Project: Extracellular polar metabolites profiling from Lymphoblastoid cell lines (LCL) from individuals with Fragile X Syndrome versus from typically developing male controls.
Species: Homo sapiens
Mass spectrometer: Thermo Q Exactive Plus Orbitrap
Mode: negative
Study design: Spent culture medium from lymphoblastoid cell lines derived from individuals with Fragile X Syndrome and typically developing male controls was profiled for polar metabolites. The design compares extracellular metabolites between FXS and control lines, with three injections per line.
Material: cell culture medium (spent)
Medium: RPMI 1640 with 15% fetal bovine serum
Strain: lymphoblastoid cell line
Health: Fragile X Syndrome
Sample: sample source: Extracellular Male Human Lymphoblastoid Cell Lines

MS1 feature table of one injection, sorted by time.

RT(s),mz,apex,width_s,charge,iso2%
467,195.905,1.3e5,33,-,-
467,255.822,8.4e4,4,-,-
467,260.980,7.9e4,17,-,-
467,244.084,6.8e4,10,-,-
467,258.982,6.7e4,14,-,-
467,94.037,6.0e4,10,-,-
467,219.175,5.3e4,6,-,-
467,246.922,1.0e5,7,-,-
468,368.124,3.1e5,10,-,-
468,293.010,1.7e5,14,1,51
468,239.077,1.5e5,17,-,-
468,397.116,9.8e4,8,-,-
468,92.928,9.6e4,19,-,-
468,176.009,8.5e4,9,-,-
468,203.103,8.2e4,13,-,-
468,248.919,8.0e4,6,-,-
468,100.984,6.9e4,16,-,-
470,90.922,8.9e4,21,-,-
470,88.011,7.1e4,10,-,-
470,302.073,7.1e4,8,-,-
470,185.111,6.9e4,11,-,-
470,96.983,5.0e4,7,-,-
471,166.053,3.3e5,58,-,-
471,88.039,3.3e5,9,-,-
471,90.932,2.1e5,37,-,-
471,89.026,1.8e5,17,-,-
471,147.040,1.7e5,10,-,-
471,85.998,1.5e5,41,-,-
471,141.016,9.8e4,24,-,-
471,110.975,5.8e4,21,-,-
473,259.091,1.6e5,8,-,-
473,178.902,1.5e5,34,-,-
473,200.053,1.1e5,9,-,-
473,233.991,6.2e4,6,-,-
473,258.922,5.1e4,6,-,-
473,297.244,5.0e4,30,-,-
473,277.074,8.1e4,29,-,-
473,292.104,5.2e4,14,-,-
474,162.048,3.3e5,47,-,-
474,463.094,9.5e4,20,-,-
474,197.054,7.6e4,10,-,-
474,356.959,6.6e4,27,-,-
474,74.992,6.6e4,6,-,-
474,91.930,5.7e4,11,-,-
474,180.066,5.5e4,16,-,-
474,191.980,5.0e4,7,-,-
474,427.126,1.3e5,19,1,-
474,271.091,9.7e4,9,1,-
475,72.008,8.4e4,17,-,-
475,153.016,6.1e4,11,-,-
475,323.079,5.7e4,39,-,-
475,106.065,5.7e4,9,-,-
476,221.067,5.2e4,9,-,-
477,139.983,1.9e5,16,-,-
477,212.094,1.8e5,10,-,-
477,158.046,1.7e5,10,-,-
477,166.061,1.7e5,10,-,-
477,135.055,1.6e5,17,-,-
477,138.030,1.5e5,10,-,-
477,211.073,1.4e5,24,-,-
477,196.062,1.4e5,10,-,-
477,156.056,1.4e5,14,-,-
477,135.019,1.4e5,6,-,-
477,174.078,1.3e5,9,-,-
477,169.051,1.3e5,9,-,-
477,105.018,1.2e5,59,-,-
477,160.062,1.2e5,7,-,-
477,204.088,1.1e5,14,-,-
477,146.054,1.0e5,10,-,-
477,110.043,1.0e5,9,-,-
477,155.035,1.0e5,13,-,-
477,193.073,9.8e4,7,-,-
477,191.093,9.7e4,13,-,-
477,199.073,9.5e4,11,-,-
477,213.078,9.4e4,23,-,-
477,255.100,9.3e4,14,-,-
477,132.019,8.9e4,9,-,-
477,182.046,8.7e4,9,-,-
477,151.050,8.5e4,7,-,-
477,170.046,8.5e4,19,-,-
477,140.045,8.4e4,13,-,-
477,158.071,8.2e4,11,-,-
477,199.062,7.7e4,7,-,-
477,176.057,7.6e4,7,-,-
477,107.016,7.4e4,7,-,-
477,162.030,7.3e4,7,-,-
477,257.115,7.2e4,9,-,-
477,180.077,6.7e4,6,-,-
477,115.029,6.6e4,9,-,-
477,162.892,6.6e4,14,-,-
477,146.965,6.3e4,11,-,-
477,188.093,6.0e4,10,-,-
477,126.019,5.5e4,7,-,-
477,127.003,5.4e4,10,-,-
477,218.104,5.4e4,11,-,-
477,148.990,4.8e4,9,-,-
477,294.111,4.6e4,4,-,-
477,306.100,1.3e5,11,-,-
478,194.045,3.0e5,14,-,-
478,194.049,2.5e5,14,-,-
